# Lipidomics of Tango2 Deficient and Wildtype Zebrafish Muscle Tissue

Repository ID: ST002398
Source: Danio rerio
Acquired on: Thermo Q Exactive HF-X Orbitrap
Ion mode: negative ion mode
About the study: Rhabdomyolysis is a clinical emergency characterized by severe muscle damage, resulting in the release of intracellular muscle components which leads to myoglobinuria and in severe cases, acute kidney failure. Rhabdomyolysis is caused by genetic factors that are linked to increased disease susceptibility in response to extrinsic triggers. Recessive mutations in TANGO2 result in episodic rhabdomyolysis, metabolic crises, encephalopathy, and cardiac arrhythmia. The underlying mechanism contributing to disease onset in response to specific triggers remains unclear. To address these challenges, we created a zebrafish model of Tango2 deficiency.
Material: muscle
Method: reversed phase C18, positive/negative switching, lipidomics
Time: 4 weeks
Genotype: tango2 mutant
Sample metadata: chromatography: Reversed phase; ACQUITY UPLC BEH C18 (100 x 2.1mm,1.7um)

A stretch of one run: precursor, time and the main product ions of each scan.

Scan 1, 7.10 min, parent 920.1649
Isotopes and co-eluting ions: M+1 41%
mz:152.9953 ab:100
mz:78.9582 ab:27
mz:488.0996 ab:17
mz:166.8111 ab:17
mz:300.8252 ab:16
mz:347.7524 ab:16
mz:171.1738 ab:15
mz:302.1041 ab:15

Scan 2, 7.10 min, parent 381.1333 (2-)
mz:381.1349 ab:100
mz:216.3905 ab:35
mz:340.9809 ab:18
mz:96.9590 ab:14
mz:240.0654 ab:12
mz:154.0532 ab:11
mz:360.9935 ab:10
mz:208.0758 ab:8
mz:60.7029 ab:7
mz:320.9925 ab:5
mz:126.8800 ab:5
mz:60.4450 ab:4
mz:149.7486 ab:4
mz:340.0223 ab:4
mz:300.9857 ab:4
mz:105.4329 ab:4
mz:99.2511 ab:3
mz:62.0584 ab:3
mz:116.9278 ab:3
mz:65.1968 ab:3
mz:52.0935 ab:3
mz:62.8166 ab:3

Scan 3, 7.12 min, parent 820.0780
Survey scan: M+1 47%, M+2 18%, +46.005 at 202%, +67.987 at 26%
mz:820.0730 ab:100
mz:219.0956 ab:64
mz:60.5760 ab:27
mz:517.4568 ab:16
mz:94.6588 ab:15
mz:66.3041 ab:15
mz:144.4411 ab:14
mz:79.5153 ab:14

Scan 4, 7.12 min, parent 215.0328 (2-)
mz:125.8725 ab:100
mz:157.8625 ab:32
mz:194.9877 ab:23
mz:182.8595 ab:19
mz:166.9920 ab:12
mz:219.0957 ab:8
mz:128.9947 ab:7
mz:126.8798 ab:6
mz:122.8935 ab:5
mz:197.1183 ab:4
mz:170.8700 ab:4

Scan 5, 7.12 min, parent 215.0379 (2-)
mz:125.8725 ab:100
mz:157.8628 ab:27
mz:194.9872 ab:26
mz:182.8601 ab:19
mz:166.9922 ab:15
mz:128.9948 ab:8
mz:126.8801 ab:8
mz:195.0062 ab:8
mz:122.8936 ab:7
mz:159.0420 ab:6
mz:60.9284 ab:5
mz:170.8705 ab:4
mz:153.1276 ab:4

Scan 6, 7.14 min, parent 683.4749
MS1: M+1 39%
mz:125.0964 ab:100
mz:283.2652 ab:74
mz:111.0807 ab:72
mz:187.0971 ab:66
mz:454.0363 ab:66
mz:60.9286 ab:56
mz:173.0817 ab:49
mz:683.4741 ab:33
mz:453.0328 ab:32
mz:229.1072 ab:30
mz:417.2106 ab:30
mz:626.6446 ab:21
mz:596.4601 ab:21
mz:629.8592 ab:20
mz:52.9498 ab:20
mz:338.6634 ab:20
mz:406.3388 ab:19

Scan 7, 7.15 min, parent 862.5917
mz:60.9255 ab:100
mz:702.9703 ab:66
mz:213.0147 ab:61
mz:350.0768 ab:35
mz:435.0157 ab:35
mz:375.0700 ab:33
mz:805.9340 ab:32
mz:459.7885 ab:31
mz:468.1418 ab:30

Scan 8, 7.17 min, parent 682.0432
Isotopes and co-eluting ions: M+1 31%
mz:453.0338 ab:100
mz:682.0428 ab:60
mz:213.0146 ab:36
mz:143.0106 ab:18
mz:60.9273 ab:8
mz:301.7051 ab:7
mz:650.0537 ab:7
mz:160.8418 ab:6
mz:229.0106 ab:6
mz:239.0131 ab:4

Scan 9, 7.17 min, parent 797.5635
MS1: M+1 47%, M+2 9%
mz:283.2648 ab:100
mz:797.5632 ab:41
mz:513.2856 ab:11
mz:652.5679 ab:6
mz:459.8101 ab:5
mz:488.3944 ab:5
mz:539.0939 ab:5

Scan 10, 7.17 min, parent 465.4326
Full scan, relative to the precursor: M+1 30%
mz:465.4321 ab:100
mz:60.9288 ab:6
mz:96.9590 ab:5
mz:125.8722 ab:3
mz:59.0326 ab:2
mz:62.9907 ab:2

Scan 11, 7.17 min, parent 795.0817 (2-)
mz:60.9259 ab:100
mz:301.7040 ab:93
mz:795.0793 ab:84
mz:283.2639 ab:70
mz:249.1870 ab:63
mz:277.2186 ab:50
mz:275.2020 ab:47
mz:736.5441 ab:43
mz:251.2028 ab:41
mz:281.2505 ab:40
mz:185.1717 ab:40
mz:124.9333 ab:39
mz:395.5716 ab:38
mz:60.4150 ab:35
mz:155.5654 ab:34
mz:203.5883 ab:34
mz:70.2936 ab:32
mz:254.4003 ab:31
mz:220.7778 ab:31
mz:67.3878 ab:29
mz:194.5837 ab:29

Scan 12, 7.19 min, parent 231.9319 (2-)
mz:175.9416 ab:100
mz:99.9249 ab:96
mz:127.8697 ab:77
mz:187.9418 ab:68
mz:115.9199 ab:65
mz:116.9275 ab:57
mz:143.9513 ab:56
mz:186.9341 ab:52
mz:142.9437 ab:37
mz:100.9324 ab:34
mz:129.9359 ab:33
mz:84.9378 ab:26
mz:181.8972 ab:25
mz:144.9229 ab:21
mz:159.8597 ab:20
mz:157.9306 ab:17
mz:147.9463 ab:15
mz:60.9272 ab:14
mz:218.9247 ab:12
mz:85.9456 ab:12
mz:160.0454 ab:9
mz:113.9405 ab:9
mz:128.9272 ab:9
mz:159.0412 ab:8
mz:60.9302 ab:7
mz:128.8776 ab:7
mz:204.8844 ab:7
mz:54.5663 ab:6
